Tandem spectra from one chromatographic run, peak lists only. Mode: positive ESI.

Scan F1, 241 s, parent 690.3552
major: 199.180, 201.123, 213.121, 217.116, 624.283, 688.366, 690.355
moderate: 110.068, 116.072, 129.101, 130.063, 136.072, 159.094, 199.108, 204.088, 275.136, 328.134, 331.142, 332.162, 343.167, 556.260, 688.039

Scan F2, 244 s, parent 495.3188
major: 213.122
moderate: 116.066, 184.071, 184.129, 190.087, 214.131, 312.190, 493.290, 495.321
minor: 86.094, 133.031, 169.130, 204.071, 215.141, 243.132, 304.153, 313.193, 337.252, 458.235, 475.253, 492.251, 493.250

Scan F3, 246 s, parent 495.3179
major: 213.122
moderate: 86.092, 110.069, 120.078, 184.073, 184.138, 190.093, 214.121, 215.138, 312.189, 451.176, 458.245, 492.288, 493.223, 493.292
minor: 140.102, 155.086, 225.190, 227.136, 244.097, 283.195, 316.150

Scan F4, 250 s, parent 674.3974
major: 187.143, 215.138, 674.401
moderate: 143.117, 147.113, 157.138, 185.127, 187.108, 188.146, 214.124, 230.080, 233.167, 261.160, 286.175, 377.152, 444.207, 506.335, 671.357, 672.328
minor: 296.088, 359.274, 371.265

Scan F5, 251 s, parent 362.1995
major: 268.189, 362.198
moderate: 123.112, 133.028, 162.027, 178.123, 194.156, 222.147, 227.134, 240.163, 247.133, 269.195, 270.149, 279.156, 288.167, 299.163, 316.194, 345.171, 360.199
minor: 132.034, 311.161, 317.193

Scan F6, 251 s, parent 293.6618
major: 121.099, 151.107, 157.099, 161.133, 176.093, 190.094, 201.166, 214.109, 223.114, 232.125, 241.130, 250.129, 253.137, 262.147, 274.188, 275.194, 277.220
moderate: 157.014, 169.101, 175.113, 203.145, 271.152

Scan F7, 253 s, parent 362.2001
major: 222.148, 240.157, 268.188, 360.276, 362.198
moderate: 81.027, 107.047, 133.033, 148.092, 159.120, 179.038, 195.151, 228.101, 264.137, 288.163, 311.212, 316.195, 325.198, 329.167, 342.182, 343.217, 345.187

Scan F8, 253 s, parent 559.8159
major: 86.093, 130.063, 147.075, 199.181, 227.173, 248.123, 256.145, 284.137, 326.242, 531.256, 532.255, 551.312, 557.322
moderate: 120.079, 147.114, 159.088, 228.175, 235.144, 425.318, 426.316, 489.311, 550.812

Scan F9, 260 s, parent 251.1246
major: 251.127
moderate: 79.051, 137.058, 163.066, 179.089, 217.139, 227.177, 235.129
minor: 115.977, 149.089, 153.044, 162.133, 184.073, 193.156, 201.063, 203.945, 207.146, 214.113, 220.161, 224.115, 227.103, 232.121

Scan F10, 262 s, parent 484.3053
major: 484.305
moderate: 86.094, 229.159, 334.221, 351.231, 369.244, 370.246, 387.250, 447.266, 462.282, 482.221, 482.307
minor: 133.098, 178.129, 195.118, 197.139, 227.142, 371.260, 377.210, 429.305, 465.294, 469.301

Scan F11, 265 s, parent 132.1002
major: 86.094, 132.101
moderate: 113.963
minor: 105.047

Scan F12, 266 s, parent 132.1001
major: 86.094, 132.101
moderate: 108.515, 113.957

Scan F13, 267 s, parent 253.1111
major: 101.092, 153.020, 170.046, 177.102, 253.110
moderate: 101.944, 122.105, 142.131, 147.055, 154.025, 171.054, 172.041, 178.031, 178.105, 180.090, 184.150, 195.141, 200.092, 201.081, 213.105, 216.098, 251.182

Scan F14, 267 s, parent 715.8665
major: 86.093, 120.079, 146.095, 217.135, 712.415, 712.849, 715.864
moderate: 117.070, 166.083, 172.115, 187.152, 203.105, 241.058, 245.134, 252.107, 407.281, 432.246, 496.217, 498.777, 521.239, 647.761, 712.361

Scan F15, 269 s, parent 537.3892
major: 537.392
moderate: 160.120, 337.257, 483.363, 501.379, 519.373, 520.386, 535.314
minor: 129.100, 130.080, 132.100, 147.109, 148.063, 213.160, 226.164, 227.180, 338.262, 443.220, 492.714, 498.484, 503.366, 521.291

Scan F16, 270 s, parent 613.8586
major: 180.102, 217.080, 232.135, 245.079, 316.121, 528.260, 571.391, 611.335, 613.857
moderate: 128.052, 175.120, 197.128, 199.071, 214.156, 227.176, 242.151, 271.211, 345.222, 351.186, 460.279, 518.292, 601.335

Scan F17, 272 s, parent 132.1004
major: 86.094, 132.100
moderate: 88.015, 88.099, 104.005

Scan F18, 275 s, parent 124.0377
major: 124.037
moderate: 83.054, 105.953, 108.042
minor: 102.947

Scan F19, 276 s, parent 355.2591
major: 277.214, 294.247, 353.249, 355.258
moderate: 93.068, 107.086, 124.077, 129.104, 140.112, 147.110, 171.099, 171.113, 177.125, 199.159, 206.154, 252.187, 259.195, 275.216, 295.245, 335.239, 337.211, 337.242

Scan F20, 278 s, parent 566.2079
major: 427.218, 445.225, 543.193, 545.210
moderate: 355.261, 393.209, 409.202, 411.218, 428.220, 429.230, 446.237, 447.236, 463.238, 525.181, 526.189, 527.198, 543.123, 544.188
minor: 391.187, 528.188, 546.195, 563.255

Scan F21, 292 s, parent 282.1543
major: 85.062, 95.082, 111.079, 113.130, 157.061, 173.066, 192.156, 194.064, 198.071, 216.118, 221.096, 229.123, 232.118, 241.133, 253.196, 255.758, 260.208, 263.138, 271.148, 272.180, 279.138
moderate: 85.023

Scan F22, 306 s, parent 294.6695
major: 91.049, 113.959, 115.074, 131.970, 145.097, 173.029, 174.133, 186.032, 197.130, 205.095, 214.101, 223.106, 223.148, 232.112, 233.114, 235.123, 243.119, 277.214, 278.213, 279.229
moderate: 138.995, 159.117

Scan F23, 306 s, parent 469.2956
major: 355.262, 401.253, 410.258, 411.222, 419.265, 419.768, 428.267, 429.230, 446.279, 447.245, 457.788, 465.252
moderate: 410.761, 428.768, 431.280, 437.775, 446.783, 448.246, 448.781, 458.288, 466.259, 469.290

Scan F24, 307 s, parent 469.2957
major: 355.264, 373.270, 410.258, 410.762, 419.261, 419.766, 428.267, 428.770, 429.230, 431.274, 437.275, 447.240, 457.784, 458.286, 465.253
moderate: 392.250, 401.251, 411.211, 446.274, 446.784, 448.245, 448.781

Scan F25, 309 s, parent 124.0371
major: 124.038
moderate: 78.031

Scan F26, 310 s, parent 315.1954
major: 251.179, 269.191, 315.197
moderate: 142.157, 154.125, 172.135, 175.111, 183.115, 189.126, 195.116, 209.131, 252.181, 270.193, 297.188
minor: 129.068, 131.084, 167.088, 169.100, 173.135, 197.132, 222.137, 227.138

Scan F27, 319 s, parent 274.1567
major: 145.104, 180.863, 195.138, 213.076, 224.123, 227.128, 233.131, 245.135, 255.158, 263.147, 272.175
moderate: 81.067, 185.057, 187.086, 189.087, 195.117, 196.114, 201.170, 202.081, 218.213, 249.065, 255.095

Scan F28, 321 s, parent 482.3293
major: 75.023, 92.050, 337.251, 428.299, 434.327, 446.309, 447.313, 464.316, 482.332
moderate: 147.118, 183.111, 319.246, 335.194, 353.196, 355.263, 429.300, 465.321, 479.214, 479.295, 479.793, 480.291, 480.340

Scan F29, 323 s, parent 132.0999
major: 86.094, 132.099
moderate: 87.021, 87.104, 109.025, 113.962

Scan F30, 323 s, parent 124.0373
major: 124.039
minor: 80.050, 122.020

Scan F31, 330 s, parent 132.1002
major: 86.093, 132.101
moderate: 90.048, 97.004, 105.067, 112.022, 113.962

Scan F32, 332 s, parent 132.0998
major: 86.093, 132.099
moderate: 90.049, 122.022

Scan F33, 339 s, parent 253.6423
major: 197.123, 217.079, 224.128, 233.133
moderate: 138.068, 144.095, 147.111, 154.043, 157.073, 170.059, 176.075, 185.053, 194.102, 196.139, 202.088, 202.784, 206.116, 208.157, 215.116, 220.092, 234.159, 235.098

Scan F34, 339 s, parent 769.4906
major: 279.232, 355.263, 373.273
moderate: 280.236, 356.266, 374.278, 391.283
minor: 137.128, 147.117, 161.133, 195.137, 199.150, 213.165, 245.153, 247.172, 261.185, 337.251, 359.181, 371.255, 375.280, 389.267, 769.489

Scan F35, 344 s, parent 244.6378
major: 224.124, 233.130, 242.134
moderate: 151.045, 170.081, 183.100, 196.096, 203.102, 206.114, 215.118, 234.137, 235.130, 243.134
minor: 83.082, 141.055, 152.060, 163.069, 187.146, 189.089, 225.129, 234.079, 234.118

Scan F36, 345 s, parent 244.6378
major: 224.123, 233.127, 242.133
moderate: 124.082, 169.071, 177.089, 179.071, 183.126, 186.092, 189.069, 190.081, 194.137, 199.109, 199.146, 206.109, 209.058, 215.121, 225.068, 226.207, 241.124, 243.128
minor: 99.042

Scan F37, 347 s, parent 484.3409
major: 484.343
moderate: 335.186, 336.190, 353.200, 354.203
minor: 159.110, 181.126, 210.146, 211.145, 289.205, 317.176, 318.184, 337.203, 353.242, 359.206, 363.188, 372.215, 403.232, 438.342, 447.300, 469.313, 482.351

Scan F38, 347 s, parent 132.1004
major: 86.093, 132.100
moderate: 122.017

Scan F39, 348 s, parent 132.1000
major: 86.094, 132.101
moderate: 113.964, 121.966
minor: 87.095, 115.994

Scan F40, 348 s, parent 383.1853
major: 301.212
moderate: 107.083, 121.096, 135.116, 152.138, 175.140, 227.190, 243.143, 249.163, 279.229, 302.212, 319.222, 322.267, 327.244, 337.164, 348.258, 351.222, 367.262, 369.210, 375.167, 381.309
minor: 253.190

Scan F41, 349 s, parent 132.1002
major: 86.092, 132.100
moderate: 87.097, 115.960
minor: 113.952

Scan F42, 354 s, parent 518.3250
major: 518.327
moderate: 395.223, 431.244, 467.267, 468.273, 495.260
minor: 119.089, 147.116, 184.110, 223.174, 259.121, 355.255, 367.238, 399.332, 413.243, 432.254, 448.252, 449.252, 465.246, 477.200, 496.262, 497.274

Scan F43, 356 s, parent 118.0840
major: 118.085
moderate: 98.014

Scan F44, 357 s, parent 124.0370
major: 124.037
minor: 102.969

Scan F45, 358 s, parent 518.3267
major: 518.329
moderate: 202.110, 203.048, 221.147, 237.146, 255.219, 359.313, 431.233, 431.694, 432.246, 462.231, 467.263, 477.190, 493.176, 495.189, 495.263, 501.281, 502.346, 515.293, 515.328, 516.308, 516.384

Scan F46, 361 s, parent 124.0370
major: 124.038
minor: 80.049, 96.036, 122.088

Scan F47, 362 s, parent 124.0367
major: 124.038
minor: 83.059, 90.946, 110.945

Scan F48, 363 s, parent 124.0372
major: 124.036
minor: 80.044, 90.018

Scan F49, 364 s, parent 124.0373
major: 124.037
minor: 84.955, 107.056, 113.961

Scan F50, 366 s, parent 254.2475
major: 254.249
minor: 79.050, 81.067, 85.059, 93.064, 97.061, 97.099, 99.079, 114.088, 135.116, 150.133, 152.989, 169.156, 208.101, 224.027, 224.122, 224.242, 229.932, 236.090, 242.135, 243.084, 245.138

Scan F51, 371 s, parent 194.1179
major: 135.041, 194.118
moderate: 95.048, 134.062, 146.988, 164.982, 167.090, 192.130

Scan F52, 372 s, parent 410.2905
major: 410.291
moderate: 189.161, 363.217
minor: 81.068, 91.052, 109.097, 136.082, 144.099, 190.159, 207.166, 226.948, 271.211, 271.237, 317.230, 331.117, 335.247, 339.217, 345.263, 351.191, 383.179, 408.279, 408.402

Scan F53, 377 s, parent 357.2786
major: 145.100, 146.102, 309.256, 355.264, 357.281
moderate: 83.078, 121.099, 129.102, 131.081, 133.099, 135.115, 136.119, 159.120, 164.148, 182.109, 193.120, 221.152, 229.168, 245.167, 310.270, 320.661, 338.155

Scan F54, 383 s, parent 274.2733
major: 256.266, 274.276
moderate: 81.065, 100.081, 142.011, 149.127, 167.081, 167.102, 179.082, 199.149, 202.127, 224.124, 226.256, 242.125, 245.136, 253.106, 254.154, 257.249, 262.138, 263.156, 265.099, 265.147

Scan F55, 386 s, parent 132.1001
major: 86.092, 132.100
moderate: 90.902, 113.961
minor: 122.023

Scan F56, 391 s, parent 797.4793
major: 437.193, 438.197
moderate: 383.278, 439.203
minor: 383.233, 384.278

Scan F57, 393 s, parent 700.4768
major: 268.263, 286.273
moderate: 184.075, 250.248, 269.266, 287.278, 700.477
minor: 119.083, 123.116, 131.088, 149.100, 173.118, 197.191, 238.250, 239.259, 275.194, 306.867, 383.282, 416.206, 697.317, 698.465

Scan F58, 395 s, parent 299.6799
major: 229.134, 238.138, 247.144, 256.151, 265.157
moderate: 129.087, 146.110, 154.121, 161.130, 206.114, 214.055, 215.123, 220.127, 233.146, 262.260, 267.156, 274.161, 274.741, 277.214, 277.236, 281.269, 291.236

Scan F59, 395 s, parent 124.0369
major: 124.038
moderate: 79.018, 106.028, 109.025
minor: 113.958

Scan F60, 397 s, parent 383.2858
major: 105.066, 130.084, 131.083, 145.098, 147.108, 158.114, 161.134, 163.112, 175.147, 189.158, 191.183, 194.046, 207.135, 211.147, 214.179, 224.250, 235.178, 249.147, 269.186, 273.206, 330.159, 381.273

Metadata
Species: Mus musculus
Acquired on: maXis
Study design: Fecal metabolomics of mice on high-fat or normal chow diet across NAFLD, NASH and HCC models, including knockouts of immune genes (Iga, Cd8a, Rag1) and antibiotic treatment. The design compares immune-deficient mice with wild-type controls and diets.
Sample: treatment: high-fat diet; extract: ethanol-water (9:1); antibiotics: none; strain: C57Bl/6; genotype: Iga knockout; material: feces; time: 11 months; health: NASH, HCC, no IgA; method: reverse phase C18, ESI positive, maXis Impact HD
Project: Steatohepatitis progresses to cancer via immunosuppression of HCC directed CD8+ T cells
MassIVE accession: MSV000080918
